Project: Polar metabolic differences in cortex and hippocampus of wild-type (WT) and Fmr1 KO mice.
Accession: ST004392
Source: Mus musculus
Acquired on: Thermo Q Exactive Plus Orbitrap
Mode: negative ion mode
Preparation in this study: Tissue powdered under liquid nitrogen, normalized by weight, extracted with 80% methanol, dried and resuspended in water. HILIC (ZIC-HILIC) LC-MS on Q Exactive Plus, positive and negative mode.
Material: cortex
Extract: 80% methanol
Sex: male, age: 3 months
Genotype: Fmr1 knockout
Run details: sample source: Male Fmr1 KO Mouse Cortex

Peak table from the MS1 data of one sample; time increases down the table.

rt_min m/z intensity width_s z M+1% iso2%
8.08 406.023 1.3e5 24 - - -
8.08 136.051 6.5e4 6 - - -
8.08 167.011 5.7e4 21 - - -
8.08 255.032 5.7e4 4 - - -
8.08 113.023 5.4e4 11 - - -
8.08 950.224 5.1e4 10 - - -
8.08 644.269 5.0e4 10 - - -
8.08 411.166 4.6e4 11 - - -
8.08 264.074 4.6e4 14 - - -
8.08 185.118 4.5e4 31 - - -
8.08 93.045 4.5e4 20 - - -
8.08 556.209 4.3e4 10 - - -
8.08 177.040 3.4e4 16 - - -
8.08 256.088 2.9e4 4 - - -
8.08 554.212 1.3e5 9 - - -
8.08 406.012 6.2e4 14 - - -
8.08 271.228 3.6e4 4 - - -
8.10 211.001 2.8e5 20 - - -
8.10 152.995 2.3e5 24 - - -
8.10 168.035 2.2e5 11 - - -
8.10 86.514 1.7e5 24 - - -
8.10 188.020 1.3e5 16 - - -
8.10 168.042 8.3e4 16 - - -
8.10 192.990 8.0e4 23 - - -
8.10 145.002 6.9e4 10 - - -
8.10 143.070 6.9e4 170 - - -
8.10 715.102 5.9e4 20 - - -
8.10 97.149 5.2e4 10 - - -
8.10 228.999 4.4e4 4 - - -
8.10 334.324 3.8e4 10 - - -
8.11 389.169 1.0e5 10 - - -
8.11 324.058 3.1e4 10 - - -
8.13 187.097 2.7e5 49 - - -
8.13 130.050 2.2e5 10 - - -
8.13 346.126 1.4e5 6 - - -
8.13 559.248 9.3e4 8 - - -
8.13 345.843 8.1e4 3 - - -
8.13 865.300 6.7e4 14 - - -
8.13 232.102 5.7e4 21 - - -
8.13 190.017 5.3e4 11 - - -
8.13 197.055 5.0e4 8 - - -
8.13 365.052 4.7e4 17 - - -
8.13 423.142 4.3e4 9 - - -
8.13 294.077 3.9e4 13 - - -
8.13 295.228 3.0e4 12 - - -
8.15 173.081 1.6e5 31 - - -
8.15 130.056 1.3e5 10 - - -
8.15 155.065 1.3e5 21 - - -
8.15 201.113 6.7e4 11 - - -
8.15 171.066 6.1e4 20 - - -
8.15 73.568 5.6e4 7 - - -
8.15 127.075 5.5e4 14 - - -
8.15 142.050 4.6e4 10 - - -
8.15 175.115 3.4e4 10 - - -
8.15 542.059 1.3e5 26 - - -
8.15 345.853 5.8e4 5 - - -
8.15 518.235 5.6e4 11 - - -
8.15 346.109 3.9e4 7 - - -
8.15 561.246 3.9e4 6 - - -
8.17 144.001 2.7e5 30 - - -
8.17 152.043 2.6e5 17 - - -
8.17 124.006 2.6e5 4 - - -
8.17 131.058 2.0e5 17 - - -
8.17 297.108 1.4e5 10 - - -
8.17 96.976 1.2e5 25 - - -
8.17 649.304 1.0e5 8 - - -
8.17 346.117 6.9e4 10 - - -
8.17 211.986 5.1e4 17 - - -
8.17 955.259 4.6e4 7 - - -
8.17 130.109 4.1e4 7 - - -
8.17 299.105 4.0e4 9 - - -
8.17 241.181 3.6e4 18 - - -
8.17 248.023 3.2e4 12 - - -
8.18 346.097 9.8e4 20 - - -
8.18 299.088 7.9e4 12 - - -
8.18 690.318 6.4e4 12 - - -
8.18 408.012 4.3e4 27 - - -
8.18 559.068 3.6e4 10 - - -
8.20 209.989 1.4e5 27 - - -
8.20 159.065 1.3e5 31 - - -
8.20 341.150 6.7e4 14 - - -
8.20 116.034 4.8e4 7 - - -
8.20 148.032 3.6e4 11 - - -
8.20 309.110 3.3e4 14 - - -
8.20 414.171 4.7e4 12 - - -
8.20 241.092 3.7e4 7 - - -
8.20 650.307 3.1e4 6 - - -
8.22 88.042 3.3e5 10 - - -
8.22 190.035 2.5e5 43 - - -
8.22 89.036 2.4e5 14 - - -
8.22 124.987 2.2e5 31 - - -
8.22 392.202 2.2e5 7 1 18 -
8.22 97.027 1.9e5 16 - - -
8.22 558.065 1.8e5 17 - - -
8.22 88.012 1.6e5 7 - - -
8.22 523.271 1.1e5 6 1 27 -
8.22 346.091 1.1e5 22 - - -
8.22 345.849 9.3e4 11 - - -
8.22 141.091 6.4e4 13 - - -
8.22 213.186 5.7e4 17 - - -
